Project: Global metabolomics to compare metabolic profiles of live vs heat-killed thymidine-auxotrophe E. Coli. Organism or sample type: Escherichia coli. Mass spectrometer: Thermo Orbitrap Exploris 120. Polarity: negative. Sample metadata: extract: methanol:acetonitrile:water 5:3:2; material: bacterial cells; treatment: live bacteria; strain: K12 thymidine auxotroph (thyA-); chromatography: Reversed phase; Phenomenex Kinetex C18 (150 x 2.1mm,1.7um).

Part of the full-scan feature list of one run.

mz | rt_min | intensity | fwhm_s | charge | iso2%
509.381 | 3.22 | 4.0e5 | 67 | - | -
367.246 | 3.22 | 3.0e5 | 3 | - | -
134.897 | 3.22 | 2.5e5 | 4 | - | -
444.262 | 3.22 | 2.2e5 | 6 | - | -
539.390 | 3.22 | 1.7e5 | 12 | - | -
729.527 | 3.22 | 1.6e5 | 10 | - | -
683.550 | 3.22 | 1.5e5 | 3 | - | -
833.574 | 3.22 | 1.3e5 | 14 | - | -
154.881 | 3.22 | 1.1e5 | 7 | - | -
197.077 | 3.22 | 1.1e5 | 4 | - | -
407.266 | 3.22 | 1.1e5 | 7 | - | -
525.357 | 3.22 | 1.0e5 | 8 | - | -
438.308 | 3.22 | 1.0e5 | 6 | - | -
126.905 | 3.22 | 1.0e5 | 3 | - | -
761.513 | 3.22 | 8.8e4 | 6 | - | -
816.496 | 3.22 | 8.0e4 | 2 | - | -
161.914 | 3.22 | 7.9e4 | 6 | - | -
91.567 | 3.22 | 6.5e4 | 3 | - | -
159.942 | 3.23 | 1.4e5 | 4 | - | -
396.296 | 3.23 | 1.3e5 | 3 | - | -
204.992 | 3.23 | 1.2e5 | 5 | - | -
519.258 | 3.23 | 1.2e5 | 3 | - | -
529.297 | 3.23 | 1.1e5 | 7 | - | -
670.300 | 3.23 | 1.0e5 | 4 | - | -
465.353 | 3.23 | 8.9e4 | 2 | - | -
443.225 | 3.23 | 1.2e5 | 5 | - | -
641.573 | 3.23 | 1.1e5 | 10 | - | -
468.290 | 3.23 | 7.8e4 | 4 | - | -
367.246 | 3.23 | 2.9e5 | 2 | - | -
415.211 | 3.23 | 1.5e5 | 9 | - | -
509.394 | 3.23 | 1.5e5 | 2 | - | -
792.405 | 3.23 | 1.4e5 | 7 | 1 | -
248.582 | 3.23 | 1.2e5 | 6 | - | -
720.490 | 3.23 | 1.1e5 | 5 | - | -
474.388 | 3.23 | 9.0e4 | 8 | - | -
281.044 | 3.23 | 8.8e4 | 11 | - | -
313.165 | 3.23 | 7.4e4 | 2 | - | -
91.317 | 3.24 | 2.7e5 | 2 | - | -
72.943 | 3.24 | 2.1e5 | 6 | - | -
156.945 | 3.24 | 1.9e5 | 2 | - | -
604.354 | 3.24 | 9.5e4 | 3 | - | -
110.899 | 3.24 | 3.4e5 | 18 | - | -
419.133 | 3.24 | 1.2e5 | 2 | - | -
366.283 | 3.24 | 1.0e5 | 2 | - | -
803.475 | 3.24 | 1.0e5 | 3 | - | -
817.493 | 3.24 | 8.9e4 | 4 | - | -
847.645 | 3.24 | 8.2e4 | 2 | - | -
513.338 | 3.24 | 8.2e4 | 3 | - | -
728.498 | 3.24 | 7.3e4 | 4 | - | -
392.317 | 3.24 | 7.0e4 | 3 | - | -
377.299 | 3.25 | 1.9e5 | 1 | - | -
740.516 | 3.25 | 1.1e5 | 5 | - | -
611.329 | 3.25 | 9.8e4 | 3 | - | -
279.053 | 3.25 | 6.2e4 | 2 | - | -
420.153 | 3.25 | 3.8e5 | 26 | - | -
677.588 | 3.25 | 2.8e5 | 5 | - | -
713.426 | 3.25 | 2.8e5 | 34 | - | -
422.150 | 3.25 | 2.0e5 | 13 | - | -
355.029 | 3.25 | 1.4e5 | 3 | - | -
365.289 | 3.25 | 1.3e5 | 11 | - | -
298.157 | 3.25 | 1.3e5 | 7 | - | -
538.396 | 3.25 | 1.1e5 | 13 | - | -
725.283 | 3.25 | 1.1e5 | 22 | - | -
415.292 | 3.25 | 1.1e5 | 6 | - | -
443.225 | 3.25 | 9.5e4 | 3 | - | -
546.240 | 3.25 | 9.1e4 | 5 | - | -
816.495 | 3.25 | 7.8e4 | 1 | - | -
429.245 | 3.26 | 1.6e5 | 18 | - | -
110.976 | 3.26 | 1.1e5 | 7 | - | -
351.069 | 3.26 | 1.0e5 | 1 | - | -
299.044 | 3.26 | 9.6e4 | 2 | - | -
343.164 | 3.26 | 7.8e4 | 2 | - | -
180.034 | 3.26 | 7.7e4 | 3 | - | -
393.278 | 3.26 | 6.9e5 | 3 | 1 | 44
345.168 | 3.26 | 3.8e5 | 32 | - | -
831.576 | 3.26 | 3.3e5 | 21 | - | -
760.511 | 3.26 | 2.4e5 | 3 | - | -
511.340 | 3.26 | 2.3e5 | 2 | - | -
269.249 | 3.26 | 1.9e5 | 3 | - | -
795.562 | 3.26 | 1.4e5 | 5 | - | -
169.389 | 3.26 | 1.3e5 | 4 | - | -
309.174 | 3.26 | 1.3e5 | 2 | - | -
366.221 | 3.26 | 1.3e5 | 7 | - | -
349.073 | 3.26 | 1.3e5 | 2 | - | -
91.816 | 3.26 | 1.2e5 | 4 | - | -
404.140 | 3.26 | 1.1e5 | 4 | - | -
218.941 | 3.26 | 9.7e4 | 7 | - | -
217.854 | 3.26 | 9.0e4 | 1 | - | -
509.342 | 3.27 | 2.8e5 | 7 | - | -
521.219 | 3.27 | 2.4e5 | 9 | - | -
584.401 | 3.27 | 1.4e5 | 8 | - | -
149.995 | 3.27 | 1.3e5 | 16 | - | -
611.384 | 3.27 | 1.3e5 | 2 | - | -
293.180 | 3.27 | 1.8e5 | 18 | - | -
256.236 | 3.27 | 1.4e5 | 3 | - | -
708.581 | 3.27 | 1.0e5 | 2 | - | -
367.246 | 3.27 | 3.0e5 | 3 | - | -
504.211 | 3.27 | 1.3e5 | 21 | - | -
797.555 | 3.27 | 1.0e5 | 4 | - | -
554.348 | 3.27 | 9.3e4 | 4 | - | -
